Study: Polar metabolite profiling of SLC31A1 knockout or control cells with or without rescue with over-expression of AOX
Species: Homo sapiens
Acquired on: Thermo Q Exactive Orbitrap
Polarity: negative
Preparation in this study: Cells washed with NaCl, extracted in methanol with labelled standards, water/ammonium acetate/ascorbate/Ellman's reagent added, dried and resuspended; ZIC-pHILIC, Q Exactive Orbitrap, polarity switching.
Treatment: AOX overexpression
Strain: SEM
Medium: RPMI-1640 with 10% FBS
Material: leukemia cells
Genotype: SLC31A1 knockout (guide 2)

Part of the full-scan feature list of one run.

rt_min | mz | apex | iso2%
17.82 | 111.020 | 1.6e5 | -
17.82 | 228.841 | 1.4e5 | -
17.82 | 120.972 | 1.3e5 | -
17.82 | 176.976 | 1.0e5 | -
17.82 | 229.966 | 1.0e5 | -
17.82 | 70.313 | 1.0e5 | -
17.82 | 103.028 | 9.7e4 | -
17.82 | 321.916 | 8.3e4 | -
17.84 | 392.855 | 2.5e5 | -
17.84 | 164.978 | 1.2e6 | -
17.84 | 362.892 | 8.9e5 | -
17.84 | 91.022 | 5.6e5 | -
17.84 | 162.966 | 5.2e5 | -
17.84 | 614.805 | 4.8e5 | -
17.84 | 588.837 | 4.2e5 | -
17.84 | 150.963 | 4.0e5 | -
17.84 | 286.891 | 3.6e5 | -
17.84 | 898.212 | 2.5e5 | -
17.84 | 378.886 | 2.2e5 | -
17.84 | 182.923 | 1.8e5 | -
17.84 | 732.763 | 1.8e5 | -
17.84 | 138.999 | 1.7e5 | -
17.84 | 191.951 | 1.5e5 | -
17.84 | 103.413 | 1.4e5 | -
17.84 | 220.919 | 1.4e5 | -
17.84 | 83.014 | 1.4e5 | -
17.84 | 865.730 | 1.4e5 | -
17.84 | 498.819 | 1.1e5 | -
17.84 | 466.859 | 7.8e4 | -
17.86 | 377.910 | 1.5e5 | -
17.86 | 403.879 | 1.2e5 | -
17.86 | 288.888 | 1.1e5 | -
17.86 | 600.818 | 1.1e5 | -
17.86 | 440.798 | 9.6e4 | -
17.86 | 440.811 | 7.3e4 | -
17.87 | 184.968 | 1.5e6 | -
17.87 | 226.018 | 1.3e6 | -
17.87 | 190.955 | 1.2e6 | -
17.87 | 189.943 | 6.6e5 | -
17.87 | 772.250 | 6.3e5 | -
17.87 | 162.953 | 6.0e5 | -
17.87 | 124.002 | 5.6e5 | -
17.87 | 228.920 | 5.1e5 | -
17.87 | 468.856 | 4.9e5 | -
17.87 | 873.385 | 4.8e5 | -
17.87 | 295.406 | 4.8e5 | -
17.87 | 408.884 | 4.2e5 | -
17.87 | 270.929 | 4.1e5 | -
17.87 | 560.819 | 3.9e5 | -
17.87 | 696.776 | 3.6e5 | -
17.87 | 334.876 | 3.3e5 | -
17.87 | 789.743 | 2.8e5 | -
17.87 | 580.314 | 2.4e5 | -
17.87 | 162.969 | 2.3e5 | -
17.87 | 163.015 | 2.3e5 | -
17.87 | 932.700 | 2.3e5 | -
17.87 | 707.774 | 2.3e5 | -
17.87 | 81.991 | 1.9e5 | -
17.87 | 188.931 | 1.8e5 | -
17.87 | 188.956 | 1.8e5 | -
17.87 | 364.880 | 1.7e5 | -
17.87 | 102.990 | 1.5e5 | -
17.87 | 720.770 | 1.4e5 | -
17.87 | 140.934 | 1.3e5 | -
17.87 | 611.815 | 1.2e5 | -
17.87 | 401.081 | 1.1e5 | -
17.87 | 295.037 | 1.0e5 | -
17.87 | 85.752 | 9.7e4 | -
17.87 | 417.862 | 7.6e4 | -
17.89 | 661.452 | 9.0e4 | -
17.89 | 908.712 | 1.3e6 | -
17.89 | 482.871 | 1.3e6 | -
17.89 | 758.760 | 1.3e6 | -
17.89 | 277.925 | 1.1e6 | -
17.89 | 312.915 | 1.0e6 | -
17.89 | 465.856 | 1.0e6 | -
17.89 | 296.920 | 9.3e5 | -
17.89 | 522.863 | 8.1e5 | -
17.89 | 368.885 | 8.0e5 | -
17.89 | 666.283 | 7.9e5 | -
17.89 | 739.262 | 7.3e5 | -
17.89 | 719.266 | 6.1e5 | -
17.89 | 505.849 | 5.3e5 | -
17.89 | 732.095 | 4.9e5 | -
17.89 | 983.679 | 4.7e5 | -
17.89 | 481.887 | 3.5e5 | -
17.89 | 792.246 | 3.4e5 | -
17.89 | 779.764 | 2.8e5 | -
17.89 | 230.948 | 2.8e5 | -
17.89 | 683.778 | 2.5e5 | -
17.89 | 873.718 | 2.2e5 | -
17.89 | 168.962 | 2.1e5 | -
17.89 | 228.947 | 2.1e5 | -
17.89 | 372.894 | 1.8e5 | -
17.89 | 165.974 | 1.8e5 | -
17.89 | 246.981 | 1.7e5 | -
17.89 | 612.308 | 1.5e5 | -
17.89 | 412.886 | 1.5e5 | -
17.89 | 354.860 | 1.4e5 | -
17.89 | 305.920 | 1.3e5 | -
